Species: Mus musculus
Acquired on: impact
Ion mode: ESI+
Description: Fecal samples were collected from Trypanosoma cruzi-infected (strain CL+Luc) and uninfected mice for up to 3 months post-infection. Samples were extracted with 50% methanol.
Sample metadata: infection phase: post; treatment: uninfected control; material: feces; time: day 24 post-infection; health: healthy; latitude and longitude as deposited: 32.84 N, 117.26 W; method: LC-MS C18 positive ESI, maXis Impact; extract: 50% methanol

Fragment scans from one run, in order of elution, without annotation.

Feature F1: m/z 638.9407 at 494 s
x=99.0841 y=24
x=108.0892 y=16
x=115.0801 y=18
x=117.0584 y=38
x=117.0947 y=100
x=131.0745 y=20
x=157.1263 y=25
x=175.1372 y=74
x=186.1294 y=22
x=233.1415 y=14
x=233.1778 y=42
x=255.1618 y=26
x=313.1980 y=25
x=331.1770 y=21
x=331.2116 y=18
x=371.2368 y=25
x=389.2198 y=54
x=389.2514 y=32
x=390.2638 y=13
x=447.2580 y=54
x=448.2570 y=20
x=448.2933 y=14
x=505.3015 y=37
x=545.3776 y=16
x=563.3455 y=29
x=581.2381 y=19
x=581.3820 y=26
x=612.4177 y=81
x=612.9168 y=40
x=613.4138 y=19
x=621.3792 y=22
x=635.4125 y=38
x=635.9233 y=25
x=636.4203 y=19
x=636.7274 y=14
x=637.3773 y=14

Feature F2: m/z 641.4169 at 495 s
x=87.0483 y=1
x=117.0580 y=3
x=117.0956 y=5
x=157.1050 y=1
x=157.1257 y=1
x=175.1369 y=3
x=186.1243 y=1
x=233.1787 y=1
x=255.1611 y=1
x=291.2210 y=1
x=313.1978 y=1
x=331.1748 y=2
x=331.2136 y=2
x=371.2048 y=1
x=371.2462 y=1
x=389.2144 y=2
x=389.2530 y=2
x=390.2220 y=1
x=429.2850 y=1
x=447.2641 y=3
x=448.2547 y=1
x=487.3204 y=1
x=505.3011 y=2
x=505.3331 y=2
x=506.3110 y=1
x=563.3434 y=2
x=564.3443 y=1
x=581.3893 y=1
x=612.4125 y=6
x=612.9152 y=3
x=613.4207 y=2
x=621.3795 y=2
x=641.4186 y=100

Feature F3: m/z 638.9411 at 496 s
x=87.0471 y=18
x=99.0845 y=21
x=108.0899 y=17
x=115.0793 y=28
x=117.0573 y=43
x=117.0950 y=100
x=157.1255 y=35
x=175.0978 y=26
x=175.1376 y=62
x=186.1286 y=17
x=233.1775 y=46
x=234.1835 y=18
x=313.1645 y=20
x=313.1999 y=25
x=331.1779 y=31
x=337.0276 y=19
x=389.2144 y=57
x=393.0900 y=18
x=447.2625 y=66
x=505.2978 y=59
x=506.3037 y=16
x=525.1795 y=21
x=563.3431 y=41
x=565.3577 y=17
x=581.2424 y=43
x=582.2438 y=19
x=612.4122 y=72
x=612.9178 y=48
x=613.4178 y=30
x=621.3775 y=58
x=622.3934 y=17
x=635.4213 y=32
x=635.7319 y=31
x=635.9344 y=31
x=636.4151 y=20
x=637.2993 y=20

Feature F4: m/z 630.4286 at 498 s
x=115.0792 y=33
x=117.0591 y=100
x=117.0952 y=77
x=133.0907 y=72
x=157.1273 y=30
x=175.1363 y=92
x=177.1156 y=29
x=186.1060 y=22
x=233.1769 y=51
x=313.2021 y=30
x=325.2102 y=26
x=331.2087 y=29
x=389.2058 y=44
x=389.2531 y=35
x=447.2632 y=67
x=505.2981 y=95
x=506.3087 y=35
x=563.3406 y=61
x=576.0502 y=22
x=590.8871 y=25
x=593.3736 y=26
x=621.3766 y=71
x=622.3832 y=24
x=626.9045 y=65
x=627.3896 y=74
x=627.9067 y=30

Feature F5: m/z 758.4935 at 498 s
x=81.0357 y=1
x=87.0491 y=1
x=99.0847 y=2
x=103.0433 y=3
x=115.0803 y=1
x=117.0943 y=6
x=157.1087 y=3
x=157.1225 y=3
x=158.0795 y=1
x=175.1368 y=5
x=186.1290 y=3
x=215.1473 y=1
x=215.1684 y=1
x=233.1779 y=3
x=313.2013 y=2
x=331.2062 y=1
x=333.1561 y=2
x=371.2434 y=1
x=389.2514 y=3
x=390.2553 y=1
x=391.1921 y=1
x=429.2827 y=1
x=447.2945 y=3
x=449.2380 y=2
x=505.3329 y=2
x=507.2797 y=1
x=563.3760 y=1
x=565.3211 y=2
x=621.4167 y=1
x=623.3654 y=2
x=681.4042 y=3
x=729.4966 y=1
x=737.4876 y=1
x=739.4436 y=3
x=740.4493 y=1
x=758.4924 y=100

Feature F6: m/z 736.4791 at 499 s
x=59.0539 y=1
x=81.0352 y=1
x=87.0483 y=2
x=99.0848 y=1
x=103.0428 y=2
x=115.0785 y=1
x=117.0946 y=7
x=118.0983 y=1
x=131.0736 y=1
x=157.1087 y=2
x=163.1012 y=2
x=165.0858 y=1
x=175.1363 y=6
x=186.1275 y=2
x=215.1480 y=1
x=233.1764 y=2
x=313.2029 y=2
x=331.2098 y=2
x=347.1682 y=1
x=371.2473 y=1
x=389.2559 y=2
x=405.2122 y=2
x=447.2907 y=2
x=463.2533 y=3
x=505.3367 y=1
x=521.2975 y=2
x=563.3734 y=1
x=579.3364 y=2
x=621.4249 y=1
x=637.3759 y=2
x=638.3806 y=1
x=695.4202 y=2
x=696.4311 y=1
x=707.4794 y=1
x=707.9741 y=1
x=736.4791 y=100

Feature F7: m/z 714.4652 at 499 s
x=99.0853 y=1
x=103.0419 y=1
x=108.0901 y=1
x=115.0793 y=1
x=117.0954 y=5
x=131.0757 y=1
x=147.0680 y=1
x=157.1075 y=1
x=157.1255 y=1
x=172.0925 y=1
x=175.1376 y=4
x=186.1274 y=1
x=205.1099 y=1
x=215.1495 y=1
x=233.1763 y=2
x=255.1612 y=1
x=313.2004 y=1
x=331.2132 y=1
x=361.1845 y=2
x=371.2433 y=1
x=389.2516 y=2
x=419.2275 y=1
x=447.2882 y=1
x=477.2652 y=2
x=505.3342 y=1
x=535.3074 y=2
x=593.3539 y=3
x=594.3509 y=1
x=621.4180 y=1
x=651.3915 y=2
x=652.3991 y=1
x=685.4622 y=1
x=685.9672 y=1
x=709.4298 y=3
x=710.4528 y=1
x=714.4647 y=100

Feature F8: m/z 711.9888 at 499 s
x=99.0870 y=20
x=103.0431 y=22
x=108.0894 y=20
x=115.0777 y=15
x=117.0947 y=100
x=131.0742 y=12
x=147.0685 y=21
x=157.1070 y=16
x=157.1279 y=24
x=172.0941 y=18
x=175.1355 y=48
x=176.1391 y=9
x=186.1279 y=38
x=205.1120 y=19
x=233.1775 y=34
x=255.1634 y=16
x=291.2133 y=9
x=313.2022 y=18
x=331.2154 y=15
x=361.1839 y=14
x=389.2516 y=38
x=419.2297 y=34
x=447.2944 y=19
x=448.3004 y=15
x=477.2726 y=17
x=505.3333 y=20
x=535.3136 y=24
x=593.3492 y=39
x=651.3953 y=23
x=652.3938 y=16
x=678.9609 y=12
x=685.4550 y=15
x=708.4749 y=29
x=708.9708 y=16
x=709.4310 y=39
x=710.4380 y=19

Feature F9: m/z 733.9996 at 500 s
x=87.0491 y=16
x=99.0831 y=32
x=103.0424 y=14
x=108.0905 y=20
x=115.0797 y=17
x=117.0948 y=100
x=131.0735 y=11
x=157.1079 y=24
x=157.1265 y=28
x=163.0970 y=18
x=175.1364 y=72
x=186.1310 y=15
x=215.1474 y=11
x=233.1778 y=50
x=291.2216 y=17
x=313.2041 y=28
x=331.2138 y=24
x=347.1691 y=23
x=389.2543 y=40
x=405.2076 y=34
x=406.2172 y=11
x=447.2987 y=40
x=463.2590 y=24
x=505.3332 y=24
x=521.2937 y=25
x=563.3686 y=11
x=579.3373 y=28
x=637.3798 y=33
x=695.4225 y=29
x=696.4297 y=13
x=707.9861 y=13
x=730.4907 y=46
x=730.9896 y=30
x=731.4864 y=13

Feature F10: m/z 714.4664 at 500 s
x=87.0483 y=1
x=99.0853 y=2
x=103.0431 y=2
x=115.0793 y=1
x=117.0946 y=4
x=131.0728 y=1
x=147.0696 y=1
x=157.1089 y=1
x=157.1245 y=2
x=175.1357 y=4
x=186.1283 y=3
x=215.1468 y=1
x=233.1775 y=2
x=255.1598 y=1
x=291.2165 y=1
x=313.2025 y=1
x=331.2119 y=1
x=361.1856 y=2
x=371.2415 y=1
x=389.2543 y=3
x=419.2260 y=2
x=447.2928 y=2
x=448.2998 y=1
x=477.2686 y=2
x=505.3330 y=1
x=535.3056 y=2
x=545.3643 y=1
x=563.3763 y=1
x=593.3516 y=2
x=651.3929 y=2
x=652.3918 y=1
x=685.4737 y=1
x=709.4324 y=2
x=710.4393 y=1
x=711.4348 y=1
x=714.4646 y=100

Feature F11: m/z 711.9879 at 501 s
x=81.0356 y=12
x=87.0478 y=13
x=99.0860 y=22
x=103.0432 y=36
x=115.0795 y=28
x=117.0949 y=100
x=157.1078 y=25
x=157.1242 y=28
x=172.0959 y=16
x=175.1358 y=86
x=186.1267 y=33
x=205.1093 y=24
x=215.1509 y=16
x=233.1781 y=39
x=291.2208 y=15
x=313.1990 y=30
x=331.2096 y=15
x=361.1868 y=29
x=371.2428 y=15
x=389.2540 y=20
x=419.2251 y=18
x=429.2845 y=13
x=447.2927 y=38
x=448.3011 y=12
x=477.2656 y=45
x=505.3397 y=25
x=535.3075 y=49
x=563.3806 y=14
x=593.3459 y=32
x=651.3910 y=33
x=685.4589 y=30
x=708.4664 y=46
x=708.9791 y=13
x=709.1252 y=13
x=709.4318 y=50
x=710.4361 y=30

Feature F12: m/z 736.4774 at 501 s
x=87.0481 y=1
x=99.0835 y=2
x=103.0424 y=2
x=117.0952 y=7
x=131.0763 y=1
x=133.0900 y=1
x=147.0681 y=1
x=157.1057 y=3
x=157.1256 y=2
x=175.1362 y=5
x=177.1195 y=1
x=186.1273 y=3
x=215.1470 y=1
x=233.1785 y=3
x=291.2180 y=1
x=313.1996 y=2
x=331.2108 y=3
x=347.1746 y=2
x=371.2389 y=1
x=389.2525 y=4
x=405.2093 y=2
x=447.2935 y=3
x=463.2525 y=2
x=505.3332 y=2
x=521.2946 y=2
x=563.3818 y=1
x=579.3356 y=2
x=637.3741 y=2
x=638.3837 y=1
x=695.4168 y=3
x=707.4676 y=2
x=736.4783 y=100

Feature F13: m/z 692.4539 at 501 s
x=87.0503 y=1
x=99.0831 y=1
x=103.0439 y=2
x=108.0882 y=1
x=115.0795 y=1
x=117.0946 y=4
x=137.1094 y=1
x=157.1066 y=2
x=161.0838 y=1
x=175.1367 y=6
x=179.1022 y=1
x=186.1281 y=1
x=233.1768 y=3
x=291.2189 y=1
x=313.2025 y=2
x=317.1595 y=1
x=331.2105 y=1
x=375.2023 y=2
x=389.2512 y=2
x=433.2404 y=2
x=434.2447 y=1
x=447.2937 y=2
x=491.2831 y=2
x=492.2838 y=1
x=505.3315 y=1
x=549.3251 y=2
x=563.3817 y=1
x=607.3679 y=2
x=630.7465 y=1
x=634.7485 y=1
x=663.4435 y=1
x=663.9555 y=1
x=665.4091 y=2
x=666.4154 y=1
x=692.4516 y=100

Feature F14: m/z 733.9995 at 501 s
x=81.0358 y=12
x=87.0493 y=18
x=99.0848 y=20
x=103.0436 y=19
x=108.0904 y=10
x=115.0793 y=21
x=117.0952 y=74
x=131.0725 y=9
x=133.0898 y=9
x=157.1085 y=26
x=157.1261 y=26
x=175.1361 y=50
x=186.1266 y=24
x=191.0921 y=11
x=215.1501 y=13
x=233.1816 y=22
x=291.2182 y=13
x=306.2846 y=11
x=307.2860 y=11
x=313.2009 y=24
x=331.2110 y=12
x=371.2437 y=10
x=389.2624 y=16
x=405.2094 y=16
x=447.2991 y=21
x=463.2505 y=15
x=505.3310 y=16
x=563.3751 y=10
x=579.3298 y=13
x=637.3686 y=17
x=695.4191 y=14
x=729.9935 y=31
x=730.4889 y=100
x=730.9927 y=72
x=731.5015 y=16
x=731.9886 y=12

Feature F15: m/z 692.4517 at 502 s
x=81.0338 y=1
x=87.0475 y=1
x=99.0850 y=1
x=103.0437 y=2
x=115.0788 y=1
x=117.0956 y=6
x=157.1064 y=1
x=157.1277 y=1
x=161.0857 y=2
x=175.1362 y=3
x=186.1259 y=2
x=233.1773 y=2
x=313.2009 y=2
x=317.1543 y=1
x=331.2090 y=1
x=371.2445 y=1
x=375.2019 y=2
x=389.2530 y=2
x=433.2427 y=3
x=447.2941 y=2
x=491.2831 y=2
x=492.2820 y=1
x=505.3432 y=1
x=549.3278 y=2
x=563.3802 y=1
x=607.3654 y=2
x=608.3702 y=1
x=621.4246 y=1
x=656.9383 y=1
x=663.4425 y=1
x=663.9542 y=2
x=665.4077 y=2
x=666.4155 y=1
x=689.4337 y=1
x=690.4530 y=1
x=692.4516 y=100

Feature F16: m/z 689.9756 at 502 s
x=87.0484 y=17
x=99.0849 y=25
x=103.0424 y=56
x=108.0886 y=21
x=115.0800 y=21
x=117.0941 y=100
x=131.0738 y=18
x=157.1054 y=37
x=157.1267 y=31
x=161.0831 y=32
x=175.1364 y=90
x=176.1405 y=17
x=186.1267 y=38
x=233.1771 y=57
x=255.1595 y=18
x=291.2203 y=22
x=313.2001 y=31
x=331.2142 y=19
x=371.2428 y=24
x=375.2032 y=39
x=389.2557 y=49
x=433.2473 y=34
x=447.2903 y=21
x=491.2801 y=42
x=505.3393 y=32
x=549.3228 y=40
x=564.3814 y=17
x=607.3629 y=24
x=630.0810 y=18
x=630.4210 y=21
x=663.4475 y=24
x=665.4051 y=43
x=666.4159 y=19
x=686.4547 y=40
x=686.9491 y=27
x=687.4613 y=23

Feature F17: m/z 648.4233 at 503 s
x=99.0845 y=3
x=115.0786 y=2
x=117.0944 y=5
x=131.0728 y=7
x=175.1358 y=6
x=233.1777 y=5
x=331.2155 y=2
x=389.2549 y=7
x=403.2428 y=2
x=447.2941 y=5
x=461.2791 y=3
x=505.3309 y=3
x=586.0422 y=2
x=586.3880 y=6
x=586.7248 y=4
x=587.0559 y=2
x=590.7325 y=3
x=591.0521 y=2
x=591.3992 y=2
x=612.4123 y=31
x=612.9178 y=26
x=613.4177 y=9
x=613.9261 y=4
x=621.4230 y=5
x=645.0590 y=2
x=645.4179 y=16
x=645.7567 y=18
x=646.0861 y=9
x=646.4241 y=3
x=646.7338 y=2
x=648.4255 y=100

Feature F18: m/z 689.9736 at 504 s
x=99.0839 y=36
x=101.1013 y=15
x=103.0428 y=46
x=108.0906 y=28
x=115.0793 y=56
x=117.0957 y=100
x=133.0883 y=27
x=157.1078 y=24
x=157.1279 y=39
x=161.0839 y=22
x=175.1350 y=66
x=186.1272 y=36
x=233.1795 y=31
x=255.1583 y=19
x=277.1662 y=16
x=291.2213 y=18
x=313.2004 y=38
x=317.1591 y=16
x=371.2474 y=16
x=375.1989 y=28
x=376.2022 y=17
x=389.2512 y=26
x=390.2508 y=16
x=433.2399 y=46
x=447.2933 y=27
x=491.2854 y=48
x=505.3279 y=20
x=549.3324 y=29
x=607.3653 y=51
x=656.4423 y=17
x=663.4467 y=33
x=663.9540 y=23
x=665.4125 y=39
x=666.4124 y=20
x=686.4613 y=51
x=686.9584 y=32

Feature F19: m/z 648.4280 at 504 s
x=99.0847 y=3
x=115.0798 y=3
x=117.0953 y=10
x=131.0750 y=10
x=157.1259 y=3
x=175.1353 y=7
x=233.1772 y=4
x=244.1765 y=4
x=331.2178 y=3
x=337.2342 y=2
x=345.1891 y=2
x=389.2533 y=5
x=403.2215 y=3
x=447.2948 y=6
x=461.2722 y=4
x=505.3302 y=6
x=519.3174 y=3
x=563.3826 y=4
x=586.3998 y=9
x=586.7194 y=5
x=591.0751 y=3
x=612.2983 y=3
x=612.4146 y=37
x=612.9168 y=32
x=613.4197 y=12
x=613.9160 y=3
x=621.4174 y=3
x=622.4141 y=3
x=641.3805 y=3
x=645.0830 y=4
x=645.4171 y=20
x=645.7496 y=10
x=646.0737 y=9
x=646.4153 y=6
x=646.7413 y=3
x=648.4254 y=100

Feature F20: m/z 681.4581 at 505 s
x=87.0477 y=8
x=99.0857 y=12
x=101.1015 y=9
x=103.0425 y=24
x=108.0885 y=8
x=115.0799 y=12
x=117.0949 y=40
x=133.0897 y=11
x=157.1254 y=17
x=175.1361 y=28
x=186.1150 y=8
x=233.1775 y=11
x=255.1590 y=9
x=375.2002 y=17
x=389.2549 y=8
x=431.2265 y=9
x=433.2423 y=21
x=459.2862 y=7
x=491.2802 y=22
x=549.3298 y=14
x=607.3755 y=19
x=620.0754 y=9
x=620.4130 y=11
x=642.4061 y=7
x=648.4197 y=9
x=648.9330 y=7
x=651.4304 y=8
x=665.4094 y=13
x=666.4089 y=7
x=677.9310 y=16
x=678.0595 y=12
x=678.4210 y=30
x=678.9530 y=22
x=679.4443 y=80
x=679.7756 y=100

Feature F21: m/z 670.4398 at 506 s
x=87.0485 y=1
x=99.0834 y=1
x=115.0795 y=1
x=117.0572 y=1
x=117.0943 y=5
x=131.0730 y=1
x=133.0889 y=1
x=157.1094 y=1
x=157.1239 y=1
x=175.1005 y=1
x=175.1360 y=3
x=186.1102 y=1
x=186.1302 y=1
x=233.1776 y=2
x=255.1564 y=1
x=331.2136 y=2
x=371.2465 y=1
x=389.2194 y=3
x=389.2513 y=2
x=429.2780 y=1
x=447.2633 y=2
x=448.2613 y=1
x=505.3024 y=3
x=563.3394 y=3
x=621.3854 y=3
x=622.3858 y=1
x=641.4388 y=3
x=641.9358 y=4
x=642.4391 y=2
x=668.0661 y=1
x=670.4398 y=100

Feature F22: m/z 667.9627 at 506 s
x=99.0835 y=26
x=108.0905 y=13
x=115.0799 y=16
x=117.0585 y=14
x=117.0944 y=77
x=131.0746 y=13
x=157.1070 y=25
x=157.1247 y=23
x=175.1357 y=34
x=176.1423 y=13
x=186.1131 y=14
x=233.1421 y=11
x=233.1798 y=27
x=255.1569 y=16
x=313.2040 y=18
x=331.1731 y=11
x=331.2119 y=11
x=371.2386 y=18
x=389.2155 y=31
x=389.2490 y=22
x=429.2849 y=17
x=447.2589 y=33
x=447.2929 y=24
x=505.3024 y=25
x=563.3521 y=21
x=621.3818 y=24
x=622.3873 y=20
x=641.4337 y=51
x=641.9432 y=27
x=642.4482 y=20
x=664.4488 y=24
x=664.7631 y=75
x=664.9308 y=14
x=665.1024 y=100
x=665.4352 y=92
x=665.7746 y=37

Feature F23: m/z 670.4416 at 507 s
x=87.0486 y=1
x=99.0840 y=1
x=117.0588 y=2
x=117.0947 y=4
x=131.0769 y=1
x=133.0896 y=1
x=157.1085 y=1
x=157.1252 y=1
x=175.0988 y=1
x=175.1352 y=3
x=177.1196 y=1
x=186.1255 y=1
x=233.1793 y=1
x=313.2016 y=2
x=331.1753 y=1
x=371.2415 y=1
x=389.2175 y=3
x=389.2533 y=3
x=390.2536 y=1
x=429.2507 y=1
x=447.2635 y=2
x=447.2903 y=2
x=448.2636 y=1
x=487.3246 y=1
x=505.3006 y=2
x=506.3029 y=1
x=563.3466 y=2
x=564.3438 y=1
x=621.3834 y=2
x=622.3931 y=1
x=641.4372 y=3
x=641.9355 y=2
x=642.4414 y=1
x=668.4078 y=1
x=670.4405 y=100

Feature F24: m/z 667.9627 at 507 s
x=87.0488 y=14
x=99.0857 y=10
x=115.0800 y=10
x=117.0587 y=9
x=117.0955 y=49
x=133.0883 y=9
x=157.1080 y=19
x=157.1269 y=19
x=175.1046 y=8
x=175.1375 y=35
x=176.1411 y=8
x=186.1111 y=9
x=186.1301 y=14
x=233.1779 y=19
x=313.2003 y=18
x=331.1786 y=11
x=331.2140 y=10
x=389.2191 y=27
x=389.2567 y=31
x=390.2203 y=8
x=447.2601 y=22
x=447.2962 y=22
x=505.2979 y=25
x=563.3504 y=27
x=564.3461 y=10
x=621.3913 y=23
x=641.4376 y=37
x=641.9391 y=25
x=642.4393 y=14
x=664.4464 y=20
x=664.7659 y=92
x=664.9565 y=14
x=665.0996 y=100
x=665.4359 y=68
x=665.7651 y=37
x=666.1158 y=13

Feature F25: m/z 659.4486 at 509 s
x=81.0356 y=34
x=87.0485 y=33
x=99.0837 y=47
x=101.0995 y=23
x=108.0891 y=26
x=115.0809 y=65
x=117.0592 y=63
x=117.0946 y=78
x=133.0909 y=72
x=157.1225 y=32
x=175.1364 y=100
x=233.1424 y=28
x=233.1795 y=80
x=313.2038 y=36
x=353.2123 y=23
x=371.2471 y=25
x=389.2184 y=45
x=389.2507 y=53
x=390.2120 y=27
x=433.2744 y=42
x=447.2573 y=73
x=447.2929 y=59
x=503.2848 y=27
x=505.3010 y=54
x=549.3585 y=34
x=563.3433 y=58
x=619.9097 y=38
x=621.3857 y=77
x=655.9279 y=37
x=656.0654 y=26
x=656.3903 y=24
x=656.4339 y=57
x=656.9343 y=34

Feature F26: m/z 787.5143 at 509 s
x=87.0497 y=2
x=99.0855 y=2
x=103.0429 y=2
x=115.0800 y=2
x=117.0956 y=8
x=133.0890 y=1
x=147.0695 y=1
x=157.1058 y=3
x=157.1267 y=4
x=158.0793 y=2
x=175.1372 y=7
x=186.1279 y=5
x=197.1201 y=1
x=215.1475 y=1
x=233.1794 y=3
x=255.1617 y=1
x=291.2157 y=2
x=313.2065 y=2
x=331.2152 y=2
x=333.1550 y=1
x=371.2454 y=2
x=389.2537 y=5
x=391.1962 y=2
x=429.2852 y=1
x=447.2940 y=3
x=448.2945 y=1
x=449.2366 y=2
x=505.3334 y=2
x=507.2788 y=2
x=563.3773 y=2
x=565.3115 y=1
x=623.3651 y=3
x=681.4047 y=2
x=739.4447 y=3
x=740.4495 y=2
x=787.5133 y=100

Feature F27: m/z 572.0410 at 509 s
x=81.0346 y=6
x=117.0947 y=10
x=133.0892 y=6
x=157.1256 y=3
x=175.1365 y=8
x=313.2039 y=4
x=331.2075 y=5
x=371.2395 y=4
x=389.2546 y=19
x=393.2136 y=6
x=429.2798 y=4
x=440.2665 y=4
x=447.2950 y=12
x=448.2979 y=5
x=451.2566 y=4
x=498.3100 y=6
x=505.3417 y=10
x=509.2934 y=5
x=510.3074 y=4
x=527.3341 y=6
x=561.3619 y=4
x=562.3552 y=4
x=567.3337 y=6
x=570.0151 y=5
x=572.0398 y=100

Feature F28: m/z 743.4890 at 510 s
x=81.0356 y=1
x=87.0482 y=2
x=99.0841 y=3
x=103.0428 y=2
x=115.0799 y=2
x=117.0951 y=5
x=147.0708 y=1
x=157.1096 y=3
x=175.1364 y=6
x=176.1410 y=1
x=177.1154 y=1
x=186.1282 y=3
x=197.1187 y=1
x=205.1098 y=1
x=233.1800 y=3
x=313.2042 y=2
x=331.2118 y=2
x=361.1872 y=2
x=371.2425 y=1
x=389.2508 y=3
x=419.2271 y=3
x=447.2947 y=3
x=448.2985 y=1
x=477.2643 y=2
x=505.3373 y=2
x=535.3120 y=2
x=563.3799 y=1
x=593.3492 y=3
x=594.3527 y=1
x=621.4163 y=1
x=651.3925 y=3
x=652.4066 y=1
x=709.4346 y=3
x=741.4575 y=1
x=743.4875 y=100

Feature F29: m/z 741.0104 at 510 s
x=87.0475 y=21
x=99.0846 y=34
x=103.0441 y=24
x=115.0795 y=32
x=117.0949 y=100
x=147.0673 y=19
x=157.1079 y=36
x=157.1259 y=46
x=175.1373 y=90
x=186.1287 y=25
x=215.1487 y=19
x=233.1792 y=55
x=244.1691 y=14
x=263.1523 y=14
x=291.2227 y=19
x=313.2019 y=23
x=331.2104 y=29
x=361.1859 y=25
x=371.2425 y=14
x=389.2531 y=51
x=419.2263 y=38
x=447.2934 y=47
x=477.2682 y=33
x=505.3371 y=36
x=535.3103 y=22
x=563.3729 y=17
x=593.3478 y=34
x=651.3937 y=29
x=652.3936 y=13
x=679.4626 y=18
x=709.4359 y=37
x=710.4438 y=15
x=714.9843 y=15
x=737.4834 y=32
x=737.9952 y=26
x=738.4893 y=18

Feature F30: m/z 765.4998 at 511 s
x=87.0486 y=1
x=99.0850 y=2
x=103.0437 y=2
x=115.0797 y=1
x=117.0948 y=8
x=137.1106 y=1
x=157.1062 y=3
x=157.1242 y=2
x=165.0882 y=1
x=175.1376 y=5
x=176.1375 y=1
x=186.1277 y=3
x=215.1467 y=1
x=233.1785 y=3
x=313.2036 y=2
x=331.2099 y=1
x=347.1664 y=1
x=371.2450 y=1
x=389.2523 y=2
x=405.2121 y=1
x=447.2937 y=3
x=463.2522 y=2
x=505.3361 y=2
x=521.2956 y=2
x=563.3776 y=3
x=579.3414 y=2
x=621.4213 y=2
x=637.3762 y=2
x=638.3797 y=1
x=695.4210 y=2
x=696.4306 y=1
x=736.4939 y=1
x=737.4931 y=1
x=753.4593 y=3
x=754.4732 y=1
x=765.5005 y=100

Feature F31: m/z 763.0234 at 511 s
x=99.0844 y=28
x=103.0430 y=33
x=108.0907 y=27
x=115.0802 y=13
x=117.0947 y=100
x=157.1100 y=35
x=157.1251 y=46
x=175.1365 y=89
x=186.1259 y=36
x=215.1495 y=20
x=233.1766 y=43
x=244.1721 y=20
x=291.2214 y=26
x=313.2007 y=19
x=331.2079 y=21
x=347.1678 y=21
x=371.2433 y=21
x=389.2535 y=38
x=405.2087 y=24
x=406.2114 y=14
x=447.2964 y=38
x=463.2598 y=25
x=505.3373 y=34
x=521.2991 y=18
x=563.3829 y=22
x=579.3331 y=25
x=637.3745 y=25
x=695.4236 y=41
x=696.4183 y=15
x=736.4941 y=14
x=737.5045 y=14
x=753.4614 y=45
x=754.4663 y=24
x=759.5107 y=86
x=760.0114 y=43
x=760.1936 y=13

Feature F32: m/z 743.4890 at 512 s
x=81.0359 y=1
x=87.0478 y=1
x=99.0849 y=2
x=103.0436 y=3
x=115.0789 y=1
x=117.0947 y=7
x=147.0700 y=1
x=157.1075 y=3
x=157.1253 y=2
x=175.1365 y=5
x=186.1283 y=3
x=215.1488 y=1
x=233.1774 y=3
x=255.1590 y=1
x=313.2012 y=2
x=331.2149 y=1
x=361.1833 y=2
x=371.2449 y=1
x=389.2536 y=3
x=419.2278 y=2
x=447.2936 y=3
x=477.2671 y=3
x=505.3382 y=2
x=506.3408 y=1
x=535.3101 y=2
x=563.3796 y=1
x=593.3475 y=2
x=594.3517 y=1
x=621.4240 y=1
x=651.3959 y=3
x=652.3952 y=1
x=709.4323 y=3
x=710.4427 y=2
x=714.4860 y=1
x=714.9847 y=1
x=743.4880 y=100

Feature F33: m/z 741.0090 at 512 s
x=87.0474 y=15
x=99.0842 y=33
x=103.0421 y=27
x=108.0906 y=19
x=115.0800 y=39
x=117.0952 y=100
x=133.0888 y=14
x=147.0698 y=18
x=157.1078 y=33
x=157.1274 y=33
x=175.1366 y=94
x=186.1283 y=43
x=205.1077 y=19
x=215.1663 y=13
x=233.1786 y=63
x=291.2156 y=19
x=313.2015 y=21
x=331.2098 y=20
x=361.1874 y=22
x=389.2525 y=39
x=390.2606 y=16
x=419.2262 y=33
x=447.2957 y=43
x=477.2677 y=34
x=505.3336 y=37
x=535.3094 y=22
x=563.3773 y=20
x=593.3500 y=30
x=651.3921 y=49
x=679.4607 y=13
x=709.4399 y=41
x=710.4443 y=17
x=714.4922 y=18
x=736.9999 y=14
x=737.4897 y=55
x=738.4966 y=17

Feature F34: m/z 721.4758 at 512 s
x=81.0349 y=1
x=87.0485 y=1
x=99.0851 y=1
x=103.0430 y=3
x=115.0786 y=2
x=117.0955 y=4
x=157.1096 y=1
x=157.1264 y=2
x=161.0859 y=2
x=175.1368 y=5
x=177.1197 y=1
x=179.1030 y=1
x=186.1289 y=2
x=233.1789 y=3
x=291.2214 y=1
x=313.2032 y=1
x=317.1620 y=1
x=331.2104 y=2
x=371.2419 y=1
x=375.2020 y=3
x=389.2520 y=3
x=433.2457 y=3
x=447.2908 y=3
x=491.2827 y=2
x=505.3320 y=2
x=549.3235 y=3
x=563.3788 y=1
x=607.3687 y=2
x=608.3811 y=1
x=621.4215 y=1
x=665.4087 y=3
x=666.4173 y=1
x=692.4715 y=1
x=718.4596 y=1
x=719.4739 y=1
x=721.4752 y=100

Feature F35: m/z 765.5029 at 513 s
x=81.0358 y=2
x=99.0844 y=4
x=103.0438 y=2
x=115.0796 y=2
x=117.0949 y=10
x=131.0750 y=1
x=133.0894 y=1
x=157.1072 y=3
x=157.1267 y=2
x=175.1376 y=6
x=186.1266 y=3
x=233.1774 y=4
x=255.1605 y=1
x=313.1985 y=2
x=331.2142 y=3
x=347.1665 y=2
x=371.2441 y=1
x=389.2543 y=4
x=405.2161 y=3
x=447.2953 y=5
x=463.2552 y=2
x=467.3098 y=2
x=496.3404 y=1
x=505.3381 y=3
x=506.3386 y=2
x=521.2954 y=2
x=563.3778 y=2
x=579.3378 y=2
x=609.3799 y=1
x=621.4197 y=2
x=637.3781 y=3
x=695.4229 y=3
x=696.4232 y=1
x=753.4587 y=3
x=754.4697 y=2
x=765.5007 y=100

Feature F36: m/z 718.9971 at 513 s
x=87.0489 y=17
x=99.0836 y=14
x=103.0426 y=26
x=108.0903 y=23
x=115.0799 y=30
x=117.0949 y=100
x=157.1052 y=21
x=157.1255 y=28
x=161.0846 y=20
x=175.1363 y=65
x=179.1032 y=15
x=186.1281 y=37
x=215.1505 y=13
x=233.1779 y=27
x=255.1576 y=12
x=313.2024 y=29
x=317.1615 y=11
x=331.2123 y=19
x=371.2406 y=16
x=375.2008 y=20
x=389.2519 y=40
x=433.2417 y=38
x=447.2944 y=28
x=448.2965 y=12
x=491.2831 y=24
x=505.3361 y=20
x=549.3243 y=26
x=550.3322 y=17
x=607.3680 y=34
x=665.4090 y=24
x=666.4075 y=19
x=679.4739 y=12
x=692.4725 y=25
x=692.9739 y=10
x=715.4681 y=27
x=715.9732 y=12

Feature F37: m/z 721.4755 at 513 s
x=81.0363 y=1
x=87.0489 y=1
x=99.0841 y=3
x=103.0431 y=2
x=115.0785 y=1
x=117.0945 y=6
x=133.0911 y=1
x=157.1081 y=2
x=157.1252 y=1
x=161.0842 y=1
x=175.1380 y=3
x=179.1018 y=1
x=186.1270 y=1
x=215.1488 y=1
x=233.1772 y=3
x=244.1691 y=1
x=313.2018 y=1
x=331.2131 y=1
x=371.2405 y=1
x=375.2014 y=2
x=389.2543 y=3
x=390.2573 y=1
x=433.2434 y=3
x=447.2937 y=3
x=491.2850 y=3
x=505.3344 y=2
x=549.3298 y=3
x=563.3765 y=1
x=607.3682 y=3
x=608.3677 y=1
x=665.4113 y=2
x=692.4773 y=2
x=718.4641 y=1
x=719.4750 y=1
x=721.4754 y=100

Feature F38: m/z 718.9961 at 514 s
x=99.0840 y=27
x=103.0433 y=48
x=108.0895 y=10
x=115.0799 y=17
x=117.0949 y=100
x=157.1083 y=24
x=157.1284 y=27
x=159.1393 y=13
x=161.0833 y=12
x=175.1365 y=56
x=177.1169 y=9
x=179.1033 y=10
x=186.1275 y=33
x=215.1474 y=10
x=233.1769 y=40
x=291.2206 y=12
x=313.2016 y=28
x=331.2087 y=14
x=375.2024 y=29
x=389.2527 y=34
x=433.2482 y=21
x=445.2785 y=9
x=447.2961 y=33
x=489.2720 y=10
x=491.2828 y=28
x=505.3343 y=13
x=549.3298 y=28
x=607.3690 y=37
x=621.4208 y=13
x=664.1105 y=10
x=665.4085 y=24
x=666.4110 y=12
x=692.4779 y=23
x=692.9793 y=20
x=715.4832 y=21
x=715.9740 y=10

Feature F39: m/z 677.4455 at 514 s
x=99.0847 y=3
x=115.0783 y=3
x=117.0957 y=10
x=131.0747 y=7
x=157.1276 y=3
x=175.1367 y=8
x=186.1284 y=3
x=222.1385 y=2
x=233.1793 y=4
x=331.2106 y=3
x=389.2562 y=4
x=403.2374 y=5
x=447.2973 y=5
x=461.2709 y=3
x=505.3353 y=6
x=519.3143 y=5
x=563.3770 y=3
x=577.3616 y=5
x=620.0793 y=3
x=620.4146 y=3
x=620.7422 y=3
x=621.4206 y=4
x=635.4124 y=4
x=636.4119 y=2
x=641.4393 y=31
x=641.9410 y=30
x=642.4448 y=13
x=642.9429 y=4
x=651.4235 y=4
x=674.0992 y=14
x=674.4305 y=14
x=674.7622 y=11
x=675.1006 y=8
x=675.4192 y=5
x=675.4657 y=3
x=677.4482 y=100

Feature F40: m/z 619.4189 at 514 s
x=87.0474 y=42
x=89.0622 y=31
x=115.0791 y=25
x=117.0944 y=100
x=133.0926 y=49
x=157.1255 y=28
x=166.0926 y=32
x=175.1362 y=66
x=177.1166 y=54
x=233.1785 y=43
x=313.2024 y=26
x=331.2118 y=37
x=389.2552 y=52
x=447.2952 y=71
x=455.2804 y=39
x=481.2639 y=38
x=491.3005 y=33
x=505.3370 y=80
x=542.3338 y=30
x=563.3785 y=47
x=583.3903 y=44
x=583.8946 y=25
x=597.3492 y=43
x=616.4105 y=32
x=616.7346 y=28
